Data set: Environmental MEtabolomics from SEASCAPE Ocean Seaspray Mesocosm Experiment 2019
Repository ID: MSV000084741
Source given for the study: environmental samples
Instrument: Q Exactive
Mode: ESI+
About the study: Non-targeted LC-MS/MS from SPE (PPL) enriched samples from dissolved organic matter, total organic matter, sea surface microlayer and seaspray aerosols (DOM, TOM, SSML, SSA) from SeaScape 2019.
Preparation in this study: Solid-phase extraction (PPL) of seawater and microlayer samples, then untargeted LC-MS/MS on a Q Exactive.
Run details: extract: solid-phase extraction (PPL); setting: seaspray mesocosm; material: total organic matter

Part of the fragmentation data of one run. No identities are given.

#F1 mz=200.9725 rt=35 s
mz,intensity
173.0968,999
177.0706,937
145.1028,528
129.0553,478
159.1179,461
159.0808,385
145.0650,381
91.1291,260
101.1357,246
117.0711,244
131.0854,236
183.1167,234
114.0340,205

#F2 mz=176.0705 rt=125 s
mz,intensity
176.0723,999
148.0394,637
130.0287,282
133.0283,58
148.0750,29
130.0648,18
120.0803,15
148.1116,13

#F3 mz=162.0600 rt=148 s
mz,intensity
133.0285,999
150.0465,406
134.0603,284
156.0572,221
142.0417,116
114.0471,109
90.0468,103
89.0390,103
134.0971,101
118.0419,99
105.0339,87
106.0659,74
126.0465,72
132.0577,64
138.0475,61

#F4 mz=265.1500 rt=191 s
mz,intensity
247.1443,999
123.0808,216
122.0730,175
247.1106,171
219.1506,124
220.0905,120
237.1156,112
229.1347,58
149.0237,44
219.1170,41
203.1185,30
229.0988,28
248.1290,27
163.0766,26
72.0821,25
248.0916,22
237.0918,22
191.0712,22
206.1190,21
223.1106,21
233.0939,20

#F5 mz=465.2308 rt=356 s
mz,intensity
465.2361,999
407.1887,179
349.1832,16
408.1924,15
461.9613,6
122.0713,5

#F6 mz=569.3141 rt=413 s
mz,intensity
569.3351,999
569.2470,140
569.2036,58
569.4255,38
568.2965,18

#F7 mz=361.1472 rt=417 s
mz,intensity
361.1474,999
303.1778,6

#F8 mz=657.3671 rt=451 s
mz,intensity
657.3969,999
657.2843,170
656.3712,79
657.2297,58

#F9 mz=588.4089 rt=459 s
mz,intensity
122.0712,999

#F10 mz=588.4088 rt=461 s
mz,intensity
122.0711,999

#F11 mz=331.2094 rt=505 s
mz,intensity
331.2103,999
229.1831,11

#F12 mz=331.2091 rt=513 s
mz,intensity
331.2095,999
330.2432,112
330.2019,10
330.1627,9

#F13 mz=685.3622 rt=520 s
mz,intensity
186.1275,999

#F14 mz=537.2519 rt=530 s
mz,intensity
110.0964,999

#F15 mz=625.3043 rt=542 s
mz,intensity
625.3292,999
625.2267,130
625.1773,60
625.4313,45

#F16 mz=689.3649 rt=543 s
mz,intensity
176.1071,999
601.3729,573
206.1175,236
177.1151,151
234.1126,101
601.2744,82
216.1030,39
602.3752,34
135.0679,29

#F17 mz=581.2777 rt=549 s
mz,intensity
581.2985,999
581.2070,112
581.1641,62
581.3911,49

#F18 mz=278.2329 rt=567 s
mz,intensity
218.1170,999
246.1128,728
260.1293,725
233.1324,628
232.0979,512
218.0822,488

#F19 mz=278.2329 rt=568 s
mz,intensity
246.1130,999
218.0816,817
218.1178,771
260.1301,770
233.1322,682
204.1012,659

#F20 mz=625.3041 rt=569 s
mz,intensity
193.0501,999

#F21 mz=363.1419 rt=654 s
mz,intensity
285.1512,999
299.1658,917
345.1752,915
271.1695,858
303.1624,850
317.1737,804
257.1527,797
187.1125,705
239.1448,699
135.0814,682
201.1286,673
257.1197,656
163.0760,638
327.1620,631
225.1280,622
215.1077,607
151.0756,601
199.1129,582
229.1237,571
201.0926,571
107.0860,564
159.1181,539

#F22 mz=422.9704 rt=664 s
mz,intensity
332.0121,999
296.0354,278
331.0044,211
166.0058,192
295.0274,181
366.9811,78
351.0177,55
324.0303,51
352.0244,35
323.0229,29
358.9996,24
360.0064,23
303.0093,21

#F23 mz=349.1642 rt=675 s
mz,intensity
349.1595,999
259.1317,140
243.1381,132
331.1574,127
271.1339,117
229.1224,111
189.0903,105
317.1404,104
201.0907,102
289.1442,102
173.0959,101
215.1430,100
243.1020,96
285.1480,90
211.1114,86
229.0857,86
135.0803,85
133.1012,83
149.0233,82
151.0750,79
257.1539,79
123.0807,79

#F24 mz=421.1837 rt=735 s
mz,intensity
421.1877,999
193.0496,355
305.0994,340
149.0234,269
217.0861,120
207.0661,59
261.1121,57
305.0655,50
189.0548,47
306.1030,43
69.0699,28
255.0859,24
194.0532,18
95.0857,16
157.1015,16
143.0341,16
119.0855,13
147.0804,13
163.0751,12
99.0078,12
189.0908,11
165.0912,11

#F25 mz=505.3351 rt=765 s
mz,intensity
407.9632,999

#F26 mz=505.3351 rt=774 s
mz,intensity
505.3503,999
505.2765,105
505.2432,58
505.4273,32

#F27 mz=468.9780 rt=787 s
mz,intensity
468.9784,999
174.0677,628
169.0134,278
175.0753,187
186.0161,103
326.9517,52
300.9722,44
324.0632,27
327.0501,24
342.0731,23
341.0657,19
209.0448,17
170.0167,17
176.0788,17
187.0229,17
233.0449,17
325.0700,16
208.0366,14
296.0683,13

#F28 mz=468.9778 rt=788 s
mz,intensity
468.9783,999
174.0677,703
169.0134,324
175.0753,210
186.0160,115
326.9515,54
300.9722,48
324.0628,31
327.0499,27
342.0725,23
176.0791,22
341.0660,22
170.0166,20
325.0695,19
209.0447,18
187.0234,17
296.0680,14

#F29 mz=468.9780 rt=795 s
mz,intensity
468.9783,999
174.0677,486
169.0133,251
175.0755,143
186.0162,97
326.9522,58
300.9727,47
324.0629,35
327.0497,27
342.0750,25
341.0650,22
209.0434,17
296.0672,15
149.0228,15
299.9654,15
325.0724,14
233.0438,12
147.0798,11
301.9762,11
185.1316,11
187.0236,10
450.9729,10

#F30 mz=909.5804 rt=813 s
mz,intensity
211.1441,999
194.1180,225
259.1442,149
322.2137,139
358.2173,94
183.1497,88
219.1500,86
72.0807,67
170.1820,43
119.8816,41
120.0812,41
462.6608,40
682.0007,40
310.2151,38
464.4055,38
714.5257,38
114.1470,36
204.2526,36
140.0707,36
201.2318,35
303.7330,35
58.9178,34

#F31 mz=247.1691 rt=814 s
mz,intensity
211.1481,999
159.1168,759
157.1012,669
155.0855,660
247.1709,555
199.1481,525
131.0855,431
229.1589,423
169.1011,365
81.0697,336
187.1118,294
201.1638,252
145.1012,246
105.0698,245
183.1170,232
143.0854,220
107.0853,207
173.0961,192
133.1011,186
171.1165,163
201.1274,161
109.0646,140

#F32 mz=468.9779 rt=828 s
mz,intensity
468.9780,999
174.0676,537
169.0132,225
175.0754,179
186.0159,95
326.9517,52
300.9721,47
324.0618,28
327.0490,24
342.0733,22
341.0655,20
233.0450,15
209.0445,13
187.0237,13
325.0678,12
296.0690,12

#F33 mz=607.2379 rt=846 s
mz,intensity
227.0528,999
325.1259,622
393.1152,412
491.1738,240
403.1751,227
491.1258,145
255.0476,142
129.0524,99
305.0987,89
193.0501,62
149.0241,60
228.0571,51
326.1332,48
394.1275,43
404.1820,38
492.1693,35
295.1205,31
255.0865,31
375.0751,29
325.0937,29
393.0723,27
313.1687,20

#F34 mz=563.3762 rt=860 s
mz,intensity
563.3967,999
563.3098,129
563.2673,58

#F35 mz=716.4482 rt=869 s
mz,intensity
458.3015,999
416.2542,874
586.4031,637
338.0257,592
698.4743,342
328.2069,299
603.3593,211

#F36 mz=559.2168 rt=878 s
mz,intensity
149.0235,999
193.0498,523
385.0921,337
341.0659,332
429.1184,233
217.0862,215
199.0756,205
359.0767,131
255.0865,123
281.1024,110
261.1126,82
133.0285,70
473.1441,69
150.0269,66
386.0957,64
189.0548,62
69.0698,60
342.0694,56
194.0530,55
430.1224,51
175.0392,49
87.0440,28

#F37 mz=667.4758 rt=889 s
mz,intensity
463.3758,999
209.0784,672
649.4916,573
464.3785,388
650.4956,296
553.4237,209
554.4272,96
210.0819,91
631.4821,89
649.3843,86
165.0525,76
489.3995,66
650.3884,58
509.3962,57
465.3678,55
632.4791,45
199.0605,44

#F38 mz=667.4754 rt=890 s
mz,intensity
463.3761,999
649.4917,633
209.0785,572
650.4943,321
464.3808,259
553.4260,200
649.3831,119
554.4319,109
631.4769,102
509.3928,73
165.0523,71
489.4028,70
196.0232,45
91.9637,43
203.1420,41
139.8397,41
626.3270,41
107.8850,38
407.9669,37
146.9756,37
380.0894,36
308.7666,36

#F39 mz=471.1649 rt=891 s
mz,intensity
149.0233,999
341.0656,306
193.0495,266
217.0859,254
359.0762,88
261.1120,75
385.0919,58
69.0697,53
199.0752,41
150.0266,37
471.1644,35
342.0686,27

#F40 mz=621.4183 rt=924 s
mz,intensity
149.0236,999

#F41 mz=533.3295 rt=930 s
mz,intensity
533.3465,999
533.2662,103
533.2299,59
533.4290,30

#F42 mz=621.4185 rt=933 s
mz,intensity
184.0731,999
149.0233,438
104.1070,435

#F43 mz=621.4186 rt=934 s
mz,intensity
184.0735,999
149.0236,608
193.0501,605
145.1022,388

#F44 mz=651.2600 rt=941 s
mz,intensity
337.1248,999
336.1216,679
338.1274,636

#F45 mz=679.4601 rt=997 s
mz,intensity
149.0233,999
184.0735,983
216.0254,696
345.0739,678

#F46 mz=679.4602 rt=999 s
mz,intensity
360.9626,999
184.0743,720

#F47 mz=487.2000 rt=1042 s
mz,intensity
149.0234,999
485.3089,731
444.2650,273
217.0859,205
235.0962,191
253.1067,147
445.2731,112
69.0696,107
150.0268,94
443.2604,77
401.1283,59
383.1174,58
167.0337,45
236.1501,40
218.0897,39
321.1737,35
104.1067,32
109.1012,31
97.1011,30
86.0962,29
384.1199,29
144.1017,28

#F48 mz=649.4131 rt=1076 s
mz,intensity
184.0741,999
104.1072,613
503.3219,457
430.3177,439
90.9636,359
162.0624,345
454.2987,340
145.8242,324
631.5073,313
179.0178,313
189.1284,309
519.5579,307
528.3607,305
432.6785,297
312.1739,296
193.0500,295
234.0419,279
119.0856,279
265.8563,262
107.0113,261

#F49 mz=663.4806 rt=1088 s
mz,intensity
104.1072,999
337.1593,998
74.9539,909

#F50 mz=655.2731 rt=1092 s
mz,intensity
305.1019,999
539.1893,910
403.1798,851
184.0735,429
149.0234,322
403.1391,301
540.2089,269
305.0662,243
373.1626,183
404.1829,171
306.1032,132
207.0650,103
351.1833,91
104.1071,85
217.0864,79
539.1232,68
539.0888,67
189.0550,66
275.0908,59
569.2169,54
287.0897,51
323.1530,50

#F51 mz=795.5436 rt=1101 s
mz,intensity
104.1071,999
184.0737,545
504.7023,404

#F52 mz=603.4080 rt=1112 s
mz,intensity
561.3621,999
562.3648,311

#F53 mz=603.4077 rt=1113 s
mz,intensity
561.3618,999
562.3656,273

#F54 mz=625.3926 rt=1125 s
mz,intensity
149.0240,999
199.0954,997
243.1225,802
215.0907,692
184.0742,652
287.1497,604
271.1532,576
155.0691,520
232.0931,486
185.0796,455
553.3187,372

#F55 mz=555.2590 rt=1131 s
mz,intensity
149.0235,999
217.0862,551
253.1074,337
69.0698,163
235.0968,136
383.1131,120
199.0756,120
401.1237,113
167.0342,72
218.0896,64
150.0269,63
254.1109,38
303.1591,26
384.1162,26
402.1276,23

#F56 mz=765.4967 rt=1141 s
mz,intensity
184.0724,999
104.1066,739

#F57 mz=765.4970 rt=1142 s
mz,intensity
104.1068,999
184.0732,925
726.4805,829
299.2123,682
172.0197,628
226.7901,609
705.9813,578
196.0130,574
79.9121,569
177.8746,569
672.0536,568
441.9955,567
472.0473,565
63.0419,557
493.9723,557
117.1578,555
135.1160,544
435.4078,540
548.2877,536
164.0928,520
60.9271,519
95.1103,483

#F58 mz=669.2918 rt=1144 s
mz,intensity
595.2757,999
609.2923,807
567.2786,448
596.2780,265
581.2809,229
610.2984,228
654.2936,139
595.1809,117
609.1931,112
184.0727,101
535.2475,78
523.2498,76
651.3050,72
582.2968,70

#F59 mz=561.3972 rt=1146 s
mz,intensity
393.2099,999

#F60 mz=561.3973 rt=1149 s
mz,intensity
393.2101,999

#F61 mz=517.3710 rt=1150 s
mz,intensity
349.1835,999

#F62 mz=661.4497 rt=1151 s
mz,intensity
619.4269,999
184.0736,603
620.4105,320
495.2390,256
605.4407,115

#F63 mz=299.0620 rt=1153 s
mz,intensity
281.0967,999
282.1060,757
271.1496,721
284.1195,666
253.1969,662
225.1278,626
109.1014,586
243.1002,573
281.1916,569
133.1016,483
239.1803,482
225.1648,480
253.1586,444
211.1483,438
271.2071,419
284.0840,412
287.9996,396
243.1380,394
271.1133,382
256.1261,382
147.1165,381
169.1019,368
